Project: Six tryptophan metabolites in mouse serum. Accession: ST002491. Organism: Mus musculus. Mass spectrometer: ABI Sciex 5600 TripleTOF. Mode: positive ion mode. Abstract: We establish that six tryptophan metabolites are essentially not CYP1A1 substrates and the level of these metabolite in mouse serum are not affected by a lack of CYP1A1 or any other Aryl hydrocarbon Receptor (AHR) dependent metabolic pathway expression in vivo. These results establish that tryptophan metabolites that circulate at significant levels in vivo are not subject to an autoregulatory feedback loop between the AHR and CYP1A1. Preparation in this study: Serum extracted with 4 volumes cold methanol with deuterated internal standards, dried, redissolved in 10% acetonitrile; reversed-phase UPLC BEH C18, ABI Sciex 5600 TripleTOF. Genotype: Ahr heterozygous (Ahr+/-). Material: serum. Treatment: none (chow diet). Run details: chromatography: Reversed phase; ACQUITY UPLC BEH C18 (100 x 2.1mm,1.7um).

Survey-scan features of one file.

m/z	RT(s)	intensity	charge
223.132	723	8.1e1	-
609.366	725	2.0e2	-
565.339	725	2.0e2	2
999.618	725	1.7e2	-
997.945	725	1.5e2	-
321.167	725	1.2e2	-
70.991	725	6.1e1	-
323.183	730	9.2e2	-
457.333	730	7.1e2	-
339.178	730	6.2e2	-
332.208	730	3.7e2	-
283.190	730	2.7e2	-
113.059	730	1.3e2	-
455.225	733	5.2e2	-
423.199	733	4.5e2	-
329.186	733	3.2e2	-
365.193	733	3.1e2	-
401.219	733	3.1e2	-
383.206	733	2.2e2	-
245.079	736	7.1e2	-
213.149	736	4.5e2	-
149.023	736	3.2e2	-
55.008	736	1.7e2	-
503.233	738	8.9e2	-
544.261	738	6.9e2	-
457.148	738	6.3e2	-
436.254	738	5.4e2	-
485.234	741	9.8e2	-
480.281	741	6.5e2	-
462.281	741	5.6e2	-
345.145	741	4.9e2	-
528.317	741	4.6e2	-
491.318	741	4.2e2	-
354.159	741	3.8e2	-
481.815	741	3.7e2	-
304.175	741	3.6e2	-
601.335	741	3.5e2	-
576.331	741	3.4e2	-
226.180	741	3.3e2	-
484.291	741	3.1e2	-
471.313	741	2.9e2	-
459.802	741	2.9e2	-
392.227	741	2.7e2	-
440.300	741	2.6e2	-
138.979	741	1.7e2	-
56.011	741	1.6e2	-
249.184	741	1.4e2	-
580.300	743	6.9e2	1
481.242	743	4.3e2	-
572.344	743	3.7e2	-
506.307	743	3.4e2	-
295.189	743	2.4e2	-
347.181	746	9.7e2	-
277.141	746	8.7e2	-
518.323	746	6.9e2	-
335.127	746	3.1e2	-
308.271	746	2.8e2	-
239.162	746	2.5e2	-
622.312	746	2.2e2	-
496.336	746	1.8e2	-
497.273	746	1.6e2	-
115.963	746	1.6e2	-
415.233	749	8.9e2	-
353.157	749	8.1e2	-
469.330	749	7.9e2	-
464.282	749	7.0e2	-
413.268	749	4.0e2	-
725.565	749	3.8e2	-
369.225	749	3.4e2	-
460.286	749	3.2e2	-
337.199	749	3.0e2	-
331.263	749	2.5e2	-
320.164	749	2.3e2	-
173.078	749	2.2e2	-
375.212	749	2.0e2	-
457.333	751	4.9e2	-
377.229	751	3.5e2	-
277.179	754	7.8e2	-
495.308	754	4.8e2	-
449.327	754	4.1e2	-
469.181	754	4.0e2	-
366.140	754	3.4e2	-
455.318	754	3.3e2	-
293.173	754	3.2e2	-
263.163	754	3.1e2	-
140.068	754	2.9e2	-
317.174	754	2.8e2	-
486.241	754	2.1e2	-
211.168	754	2.1e2	-
184.985	754	1.9e2	-
393.228	754	1.9e2	-
319.224	754	1.8e2	-
186.222	754	1.4e2	-
397.219	756	7.4e2	-
257.174	756	7.2e2	-
299.185	756	5.3e2	-
415.320	756	3.7e2	-
305.172	756	3.6e2	-
309.205	756	3.3e2	-
349.199	756	3.0e2	-
381.229	756	2.9e2	-
78.999	756	1.7e2	-
423.238	756	1.7e2	-
123.080	756	1.0e2	-
579.359	759	4.7e2	-
535.327	759	4.6e2	-
623.381	759	4.0e2	-
645.392	759	3.8e2	-
348.201	759	3.3e2	-
313.143	759	2.9e2	-
620.899	759	2.6e2	-
471.306	759	2.5e2	-
532.850	759	2.3e2	-
623.314	759	1.7e2	-
253.179	759	1.7e2	-
244.191	759	1.5e2	-
275.162	759	1.4e2	-
145.955	759	1.3e2	-
455.313	762	6.3e2	1
579.352	762	4.4e2	-
411.236	762	3.6e2	-
513.314	762	2.9e2	-
533.354	762	2.6e2	-
555.357	762	1.9e2	-
566.324	764	7.9e2	-
432.239	767	9.8e2	-
451.229	767	4.6e2	-
223.169	767	3.6e2	-
295.153	767	3.3e2	-
522.288	767	2.8e2	-
171.101	767	2.4e2	-
321.242	767	1.9e2	-
90.507	767	1.4e2	-
99.969	767	1.1e2	-
383.240	769	9.0e2	-
473.324	769	3.3e2	-
465.287	769	3.1e2	-
482.293	769	2.8e2	-
335.124	769	2.0e2	-
439.323	769	1.5e2	-
540.363	772	7.8e2	-
447.305	772	3.6e2	-
60.044	772	2.9e2	-
681.440	772	2.4e2	-
285.134	772	1.3e2	-
136.112	772	9.8e1	-
243.159	774	4.5e2	-
630.386	774	3.0e2	-
549.360	774	2.4e2	-
267.159	777	1.0e3	-
373.275	777	8.3e2	-
505.334	777	3.3e2	-
583.886	777	2.6e2	-
265.179	780	6.0e2	-
69.993	780	3.0e2	-
225.185	780	2.6e2	-
465.246	782	1.0e3	-
425.252	782	9.8e2	-
255.195	782	7.8e2	-
307.189	782	4.8e2	-
466.294	782	4.1e2	-
266.176	782	2.9e2	-
802.532	782	2.9e2	-
519.131	785	4.4e2	-
297.243	787	7.9e2	-
355.261	787	6.6e2	-
503.300	787	6.2e2	-
425.258	787	5.8e2	-
251.164	787	5.2e2	-
301.215	787	4.8e2	-
491.300	787	4.6e2	-
425.785	787	4.4e2	-
319.188	787	2.4e2	-
400.336	790	8.0e2	-
584.338	790	7.1e2	-
409.257	790	5.7e2	-
695.454	793	9.6e2	-
894.599	793	5.2e2	-
822.563	793	4.8e2	-
325.199	793	4.5e2	-
816.638	793	4.4e2	-
862.625	793	3.4e2	-
414.282	793	3.3e2	-
423.277	793	2.8e2	-
386.328	795	1.0e3	-
124.964	795	7.6e2	-
514.289	795	7.5e2	-
309.206	795	4.9e2	-
285.204	795	4.2e2	-
603.293	795	4.1e2	-
430.378	795	3.8e2	-
400.769	795	3.7e2	-
321.244	795	3.2e2	-
627.533	795	3.1e2	-
435.770	795	2.8e2	-
100.956	795	2.4e2	-
506.359	798	1.0e3	-
439.267	798	5.6e2	-
879.572	798	5.6e2	-
335.220	798	5.6e2	-
